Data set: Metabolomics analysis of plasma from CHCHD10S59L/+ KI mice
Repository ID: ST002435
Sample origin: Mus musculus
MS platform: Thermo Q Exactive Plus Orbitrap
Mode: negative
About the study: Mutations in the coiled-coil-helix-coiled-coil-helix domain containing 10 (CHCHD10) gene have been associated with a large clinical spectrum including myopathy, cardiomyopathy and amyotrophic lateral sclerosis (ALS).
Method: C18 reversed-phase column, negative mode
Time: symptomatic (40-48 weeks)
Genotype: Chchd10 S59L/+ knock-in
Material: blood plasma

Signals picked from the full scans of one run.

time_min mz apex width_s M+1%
8.64 384.060 1.5e5 4 -
8.64 363.063 1.4e5 3 -
8.65 272.055 3.8e5 5 16
8.66 209.045 1.6e5 3 -
8.68 405.144 1.4e5 4 -
8.68 224.056 5.9e5 4 -
8.68 258.992 4.0e5 7 -
8.68 242.997 2.8e5 5 -
8.69 214.108 1.7e5 7 -
8.69 227.129 2.4e5 3 16
8.69 275.024 5.2e5 4 12
8.69 61.987 3.2e5 15 -
8.71 118.926 3.1e5 4 -
8.72 227.092 4.5e5 5 18
8.74 241.108 1.9e5 4 -
8.74 234.135 4.8e5 4 11
8.74 238.122 1.9e5 4 -
8.74 231.087 1.6e5 7 -
8.74 201.889 1.6e5 6 -
8.75 103.919 6.1e5 11 -
8.75 211.918 2.4e5 147 -
8.75 193.951 1.7e5 130 -
8.75 302.071 1.7e5 6 -
8.75 216.124 5.4e5 5 12
8.75 248.151 3.6e5 4 13
8.75 230.140 3.2e5 4 14
8.76 333.120 3.5e5 4 21
8.76 166.924 1.4e5 105 -
8.76 61.987 3.3e5 4 -
8.76 249.023 1.5e5 5 -
8.77 196.010 6.4e5 7 -
8.77 287.187 2.2e5 3 22
8.78 146.960 4.8e5 108 -
8.78 287.114 2.8e5 4 16
8.80 132.048 5.9e5 10 -
8.80 180.015 4.6e5 11 8
8.80 426.191 1.5e5 3 20
8.80 114.933 6.2e5 45 -
8.80 266.995 4.5e5 5 14
8.80 118.926 3.4e5 5 -
8.80 177.956 2.9e5 155 -
8.80 173.926 2.2e5 180 -
8.81 259.014 4.0e5 6 10
8.81 164.035 3.1e5 4 -
8.81 327.002 1.8e5 5 -
8.81 315.107 2.2e5 3 -
8.82 313.081 6.8e5 4 -
8.82 188.035 1.7e5 7 -
8.82 187.014 1.7e5 6 -
8.82 184.097 7.1e5 4 12
8.82 116.049 2.6e5 8 -
8.83 215.092 1.6e5 6 -
8.83 274.070 5.3e5 3 -
8.83 265.031 2.2e5 5 -
8.83 164.071 2.0e5 4 -
8.84 118.926 3.1e5 2 -
8.84 174.055 3.0e5 3 -
8.84 190.051 2.5e5 4 -
8.85 278.071 3.2e5 4 16
8.85 269.102 3.1e5 4 -
8.85 273.008 7.2e5 7 -
8.86 124.006 3.9e5 5 -
8.86 427.219 2.0e5 4 -
8.86 118.926 3.2e5 3 -
8.86 129.018 1.5e5 5 -
8.86 122.024 1.4e5 281 -
8.87 117.918 4.5e5 40 -
8.87 244.119 3.2e5 4 -
8.88 227.092 5.0e5 10 -
8.88 290.010 2.9e5 6 -
8.88 211.097 1.7e5 5 -
8.88 301.130 1.5e5 4 -
8.88 113.925 7.4e5 91 -
8.88 207.066 5.9e5 6 15
8.88 61.987 3.8e5 13 -
8.88 393.010 2.3e5 7 -
8.88 258.038 1.8e5 6 -
8.89 243.124 3.8e5 6 14
8.89 160.040 2.9e5 3 -
8.89 231.041 2.6e5 5 -
8.89 227.129 1.8e5 3 -
8.89 119.034 4.2e5 168 -
8.89 400.083 3.7e5 4 21
8.89 253.023 3.6e5 6 -
8.89 407.100 3.3e5 4 -
8.89 294.990 2.8e5 6 -
8.89 113.023 2.3e5 23 -
8.89 171.946 1.5e5 7 -
8.90 109.065 4.1e5 5 -
8.90 334.982 2.0e5 6 -
8.90 241.057 1.8e5 5 -
8.90 404.193 1.5e5 3 -
8.90 319.008 1.4e5 4 -
8.90 279.026 2.0e5 6 -
8.90 399.027 1.7e5 5 -
8.91 129.091 5.0e5 5 -
8.91 385.118 4.0e5 4 24
8.91 118.926 3.1e5 2 -
8.91 385.993 2.9e5 5 27
8.91 275.008 2.0e5 5 -
8.91 211.038 7.2e5 6 -
8.91 325.022 6.0e5 7 14
8.91 331.039 5.7e5 6 -
8.91 304.026 5.0e5 6 -
8.91 413.118 4.3e5 4 -
8.91 381.108 3.5e5 3 23
8.91 240.086 2.4e5 4 -
8.91 307.140 1.8e5 3 -
8.91 241.070 1.6e5 5 -
8.92 117.018 2.3e5 47 -
8.94 118.926 3.5e5 4 -
8.95 299.114 2.1e5 6 21
8.96 274.070 3.8e5 3 -
8.96 261.135 1.4e5 5 -
8.97 230.112 1.4e5 3 -
8.97 118.932 1.4e5 37 -
8.98 178.050 1.6e5 5 -
8.98 251.091 1.5e5 4 -
8.98 229.108 8.7e5 4 -
8.98 239.090 1.4e5 4 -
8.99 217.108 7.3e5 4 12
9.00 258.135 3.2e5 7 -
9.00 226.108 1.6e5 6 -
9.00 199.097 2.9e5 5 -
9.01 96.959 4.7e5 44 -
9.01 189.113 1.7e5 4 -
9.01 100.925 1.5e5 102 -
9.02 225.074 3.7e5 6 13
9.02 118.926 3.3e5 4 -
9.03 115.075 3.6e5 14 -
9.03 168.030 1.6e5 3 -
9.05 210.113 1.4e5 5 -
9.07 132.867 4.0e5 49 -
9.08 265.031 2.9e5 5 -
9.08 327.002 1.9e5 5 -
9.08 333.019 1.7e5 6 -
9.08 100.925 1.7e5 11 -
9.08 174.055 7.1e5 3 -
9.08 190.050 5.8e5 3 12
9.08 103.919 5.7e5 21 -
9.08 240.028 3.1e5 3 -
9.08 255.088 1.7e5 4 -
9.08 130.065 1.4e5 3 -
9.09 259.014 4.7e5 6 10
9.09 218.046 2.5e5 4 14
9.09 445.078 1.6e5 3 -
9.10 101.060 2.7e5 7 -
9.10 239.054 2.7e5 5 -
9.10 275.104 2.2e5 3 14
9.10 187.014 2.0e5 5 -
9.10 278.071 1.8e5 5 -
9.10 281.101 1.5e5 4 -
9.10 118.926 3.2e5 3 -
9.10 124.006 2.0e5 5 -
9.11 151.039 1.7e5 4 -
9.12 261.036 1.5e5 5 -
9.12 244.119 2.0e5 4 -
9.13 231.124 2.2e5 4 -
9.13 194.045 1.8e5 9 -
9.13 242.140 1.4e5 9 -
9.13 159.102 4.4e5 6 -
9.14 261.135 2.4e5 3 -
9.16 273.008 4.0e5 7 -
9.16 369.117 2.1e5 4 -
9.18 103.919 5.2e5 6 -
9.18 272.055 5.8e5 3 -
9.18 118.926 3.3e5 10 -
9.19 160.076 3.1e5 3 -
9.19 203.129 1.4e5 5 -
9.20 163.076 1.7e5 5 -
9.21 210.077 1.5e5 3 -
9.22 113.023 2.1e5 18 -
9.24 229.108 5.5e5 4 13
9.24 201.113 5.3e5 5 13
9.24 273.135 1.5e5 7 19
9.25 261.135 4.1e5 7 18
9.26 197.082 2.4e5 3 -
9.26 144.045 1.4e5 4 -
9.26 190.050 2.5e5 3 -
9.27 258.039 1.4e5 3 -
9.27 289.039 3.3e5 6 14
9.27 183.004 1.5e5 4 -
9.28 227.093 8.2e5 4 14
9.28 279.085 1.5e5 5 -
9.29 169.086 1.7e5 6 15
9.30 229.119 4.2e5 4 14
9.30 104.953 2.1e5 46 -
9.30 258.135 2.0e5 10 -
9.30 179.034 1.8e5 12 -
9.31 103.919 5.2e5 11 -
9.31 245.103 5.0e5 5 12
9.31 118.926 3.2e5 6 -
9.31 251.102 3.0e5 4 -
9.35 238.072 2.3e5 3 -
9.35 329.104 5.4e5 3 19
9.35 159.102 2.5e5 4 17
9.36 331.078 2.0e5 4 16
9.37 265.099 1.4e5 3 19
9.38 240.124 1.6e5 3 -
9.38 239.090 6.4e5 5 16
